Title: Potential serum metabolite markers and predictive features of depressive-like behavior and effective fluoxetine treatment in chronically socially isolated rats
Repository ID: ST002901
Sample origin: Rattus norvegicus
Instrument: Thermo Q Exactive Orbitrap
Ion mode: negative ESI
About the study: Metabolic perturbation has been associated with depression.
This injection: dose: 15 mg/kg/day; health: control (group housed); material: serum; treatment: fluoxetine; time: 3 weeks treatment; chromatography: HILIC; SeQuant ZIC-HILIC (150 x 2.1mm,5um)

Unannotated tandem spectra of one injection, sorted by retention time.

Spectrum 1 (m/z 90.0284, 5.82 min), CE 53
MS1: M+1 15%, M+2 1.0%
56.2052 : 47
56.4074 : 49
65.9531 : 44
71.5505 : 49
80.2310 : 46
83.8054 : 49
90.0284 : 999

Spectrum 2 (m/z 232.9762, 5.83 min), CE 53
56.0257 : 83
108.0231 : 303
109.0309 : 999
153.0206 : 345
232.9764 : 163

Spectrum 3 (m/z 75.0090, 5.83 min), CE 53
54.2449 : 261
57.9744 : 243
65.6726 : 222
71.3666 : 234
75.0089 : 999

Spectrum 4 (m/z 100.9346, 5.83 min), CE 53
55.7470 : 831
67.0228 : 869
70.3963 : 866
90.4051 : 999

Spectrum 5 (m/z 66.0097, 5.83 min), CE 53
56.1199 : 33
56.3781 : 34
59.2138 : 29
60.9411 : 33
66.0097 : 999

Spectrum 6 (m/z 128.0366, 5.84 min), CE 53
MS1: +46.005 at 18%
52.7753 : 422
55.6209 : 503
56.0606 : 476
56.2623 : 393
60.1085 : 542
91.4463 : 561
121.0353 : 479
128.0368 : 999

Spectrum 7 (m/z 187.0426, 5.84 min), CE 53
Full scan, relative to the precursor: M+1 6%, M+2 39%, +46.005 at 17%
54.9119 : 227
91.9759 : 233
101.0315 : 248
115.0222 : 848
187.0428 : 999

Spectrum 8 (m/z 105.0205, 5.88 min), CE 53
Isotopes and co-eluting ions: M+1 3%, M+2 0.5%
59.0136 : 110
72.9932 : 361
75.0089 : 336
91.9740 : 27
105.0205 : 999

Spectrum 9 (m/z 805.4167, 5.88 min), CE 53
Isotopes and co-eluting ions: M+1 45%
79.9576 : 999
91.0244 : 101
91.9773 : 315
296.0353 : 107
512.2681 : 635
762.0602 : 134

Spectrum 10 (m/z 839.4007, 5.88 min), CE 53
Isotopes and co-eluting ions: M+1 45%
79.9577 : 999
80.9657 : 131
91.9766 : 77
106.9822 : 75
129.8377 : 72
305.1488 : 82
305.1880 : 65
425.9939 : 71
512.2690 : 808
705.2189 : 86
831.5280 : 83

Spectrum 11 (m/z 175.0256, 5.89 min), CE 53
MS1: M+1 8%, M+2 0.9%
53.5525 : 436
59.9379 : 432
62.6593 : 521
63.4818 : 458
73.2340 : 575
88.0138 : 548
91.7122 : 464
91.9730 : 999
92.7897 : 599

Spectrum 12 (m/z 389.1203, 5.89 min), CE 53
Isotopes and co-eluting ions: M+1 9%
57.9599 : 539
61.9885 : 742
91.9730 : 999
280.0903 : 672

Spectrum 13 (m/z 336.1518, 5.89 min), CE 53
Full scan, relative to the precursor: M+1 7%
74.9177 : 894
127.0907 : 999
143.0045 : 804
173.1303 : 946
250.3138 : 859

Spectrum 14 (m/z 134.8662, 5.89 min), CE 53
57.9884 : 205
89.0250 : 215
91.9757 : 316
99.9271 : 573
134.8665 : 999

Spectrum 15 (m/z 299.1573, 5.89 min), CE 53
54.0792 : 787
55.9832 : 721
90.0719 : 979
91.9740 : 999
166.0019 : 846
207.1422 : 833

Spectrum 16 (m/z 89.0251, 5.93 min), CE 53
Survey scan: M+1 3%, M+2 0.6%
71.0139 : 34
87.0094 : 18
89.0251 : 999

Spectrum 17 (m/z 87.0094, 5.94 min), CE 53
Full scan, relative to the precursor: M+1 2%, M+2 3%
50.2502 : 231
53.0297 : 236
57.5607 : 229
58.6607 : 280
63.0086 : 249
70.1555 : 224
79.8046 : 262
87.0095 : 999

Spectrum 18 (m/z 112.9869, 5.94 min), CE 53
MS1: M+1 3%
66.6386 : 64
68.6850 : 67
68.9957 : 999
77.3299 : 76
83.8512 : 71
91.9736 : 86
98.1933 : 68
104.9330 : 78

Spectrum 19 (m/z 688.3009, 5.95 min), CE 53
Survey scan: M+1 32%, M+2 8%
79.9577 : 999
108.1158 : 345
151.1826 : 349
199.0000 : 381
358.7707 : 342
380.4674 : 373
512.2682 : 973
526.5895 : 437

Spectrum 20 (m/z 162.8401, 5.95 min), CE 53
53.0181 : 766
54.2365 : 753
66.4614 : 814
69.8389 : 767
70.1985 : 755
98.4305 : 922
99.9622 : 878
146.3412 : 822
146.3540 : 999

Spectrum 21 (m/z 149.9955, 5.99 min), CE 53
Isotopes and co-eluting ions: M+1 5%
53.0007 : 211
66.6701 : 268
71.6785 : 263
75.7731 : 275
91.9743 : 999
145.4359 : 330
149.9959 : 566

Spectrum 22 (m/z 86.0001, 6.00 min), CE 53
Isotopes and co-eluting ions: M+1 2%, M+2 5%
56.9912 : 170
57.0387 : 148
57.2007 : 169
80.7101 : 161
86.0000 : 999

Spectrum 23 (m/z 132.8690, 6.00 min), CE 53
55.0377 : 145
71.0136 : 201
91.9773 : 512
115.0047 : 318
132.8692 : 999

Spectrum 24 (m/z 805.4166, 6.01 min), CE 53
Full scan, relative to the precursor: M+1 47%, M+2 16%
69.9527 : 93
79.9578 : 999
80.9656 : 131
91.9773 : 287
124.0071 : 125
487.9031 : 142
512.2707 : 322
513.2719 : 533

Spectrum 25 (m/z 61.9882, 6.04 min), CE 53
61.9882 : 999

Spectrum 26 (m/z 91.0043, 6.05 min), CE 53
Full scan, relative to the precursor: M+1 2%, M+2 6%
52.9127 : 999

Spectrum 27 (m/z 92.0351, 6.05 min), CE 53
66.0233 : 124
70.0191 : 159
92.0352 : 999

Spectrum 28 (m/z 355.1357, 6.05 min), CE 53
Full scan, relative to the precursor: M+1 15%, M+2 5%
55.7614 : 129
61.9883 : 999
65.6507 : 163
84.2340 : 163
91.9736 : 209
120.5377 : 154
122.5177 : 160

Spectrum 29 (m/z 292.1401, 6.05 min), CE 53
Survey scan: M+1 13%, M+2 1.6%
59.0137 : 914
73.3811 : 752
91.5943 : 871
97.4414 : 824
137.2785 : 773
137.4777 : 853
141.5018 : 750
209.9841 : 955
219.3061 : 973
236.5039 : 756
250.8690 : 999

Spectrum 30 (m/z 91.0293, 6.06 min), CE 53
51.3946 : 187
60.7872 : 206
62.0644 : 175
73.9983 : 177
86.5450 : 204
89.4000 : 188
91.0296 : 999

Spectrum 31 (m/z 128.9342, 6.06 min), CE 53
68.9501 : 557
83.4599 : 608
84.9436 : 999
91.9724 : 674
115.7761 : 563

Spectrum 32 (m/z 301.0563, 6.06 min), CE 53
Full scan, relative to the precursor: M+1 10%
91.9725 : 999
125.0258 : 295
146.0816 : 326
232.8087 : 292
301.0562 : 394

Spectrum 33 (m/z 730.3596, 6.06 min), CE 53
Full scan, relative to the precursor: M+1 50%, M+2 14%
63.9108 : 169
79.9576 : 999
91.9738 : 697
441.0417 : 221
497.7058 : 258
512.2696 : 384
513.2706 : 732

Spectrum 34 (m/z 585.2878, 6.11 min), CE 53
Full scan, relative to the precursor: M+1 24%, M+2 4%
59.0137 : 649
60.9297 : 423
91.9717 : 429
91.9767 : 453
97.8594 : 436
110.0989 : 704
172.0978 : 633
249.2594 : 571
277.3085 : 483
292.1412 : 999
300.2404 : 549
479.2534 : 477
572.7166 : 570

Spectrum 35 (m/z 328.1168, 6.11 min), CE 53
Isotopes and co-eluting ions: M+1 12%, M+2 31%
143.9875 : 933
190.1314 : 934
208.8902 : 831
240.8669 : 956
273.3132 : 999
296.0889 : 825
319.2605 : 797

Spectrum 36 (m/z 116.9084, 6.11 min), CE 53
73.0297 : 526
91.9752 : 694
99.9269 : 999
104.1221 : 253

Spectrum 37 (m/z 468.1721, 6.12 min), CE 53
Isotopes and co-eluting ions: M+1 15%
87.0093 : 999
157.7996 : 623
181.2262 : 734
190.9579 : 596
452.7167 : 603

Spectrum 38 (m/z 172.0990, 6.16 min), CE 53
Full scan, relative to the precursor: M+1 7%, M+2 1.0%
57.3543 : 159
57.6715 : 172
60.3213 : 199
68.6767 : 212
88.7971 : 217
91.9761 : 403
110.0991 : 999
115.0780 : 856
134.5733 : 209

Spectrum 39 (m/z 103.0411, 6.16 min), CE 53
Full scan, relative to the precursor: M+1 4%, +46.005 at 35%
55.9534 : 310
57.0344 : 770
58.9283 : 285
59.0136 : 999
73.0296 : 902
92.9165 : 390
103.0414 : 890

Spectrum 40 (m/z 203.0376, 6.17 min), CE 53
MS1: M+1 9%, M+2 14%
54.9601 : 146
91.9752 : 360
110.0708 : 158
115.0225 : 999
203.0377 : 686

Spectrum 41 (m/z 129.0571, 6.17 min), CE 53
84.9436 : 999
116.3009 : 622
125.1148 : 596

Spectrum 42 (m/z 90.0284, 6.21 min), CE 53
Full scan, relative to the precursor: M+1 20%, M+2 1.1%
60.0328 : 36
70.6144 : 43
77.5358 : 41
90.0285 : 999

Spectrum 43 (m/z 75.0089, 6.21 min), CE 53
55.4903 : 177
69.3693 : 181
71.0418 : 222
75.0089 : 999

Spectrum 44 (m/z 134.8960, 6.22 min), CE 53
62.0824 : 194
87.8798 : 238
99.9269 : 519
122.1576 : 256
134.8960 : 999

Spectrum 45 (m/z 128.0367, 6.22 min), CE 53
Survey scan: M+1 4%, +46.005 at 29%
53.5681 : 307
55.4399 : 338
56.3585 : 288
65.5848 : 286
70.2610 : 305
101.3531 : 310
106.2169 : 303
112.8354 : 375
128.0364 : 999

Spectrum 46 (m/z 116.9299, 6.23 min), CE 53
73.0297 : 294
91.9763 : 259
99.9268 : 999
108.0585 : 229
116.9298 : 799

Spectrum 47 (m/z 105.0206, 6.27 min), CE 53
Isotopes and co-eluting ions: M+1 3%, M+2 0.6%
59.0137 : 130
72.9932 : 369
75.0089 : 267
103.0910 : 16
105.0205 : 999

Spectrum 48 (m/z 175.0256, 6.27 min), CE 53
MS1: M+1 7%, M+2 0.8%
53.7190 : 739
67.1319 : 999
69.4437 : 772
72.8854 : 904
127.3905 : 968
165.9593 : 879

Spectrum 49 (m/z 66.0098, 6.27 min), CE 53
66.0097 : 999

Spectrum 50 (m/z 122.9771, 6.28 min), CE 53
79.9577 : 999
91.9759 : 134
94.9816 : 219
122.9770 : 276

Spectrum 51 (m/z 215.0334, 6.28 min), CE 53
55.9018 : 611
118.0679 : 999
131.9634 : 878
201.1630 : 902
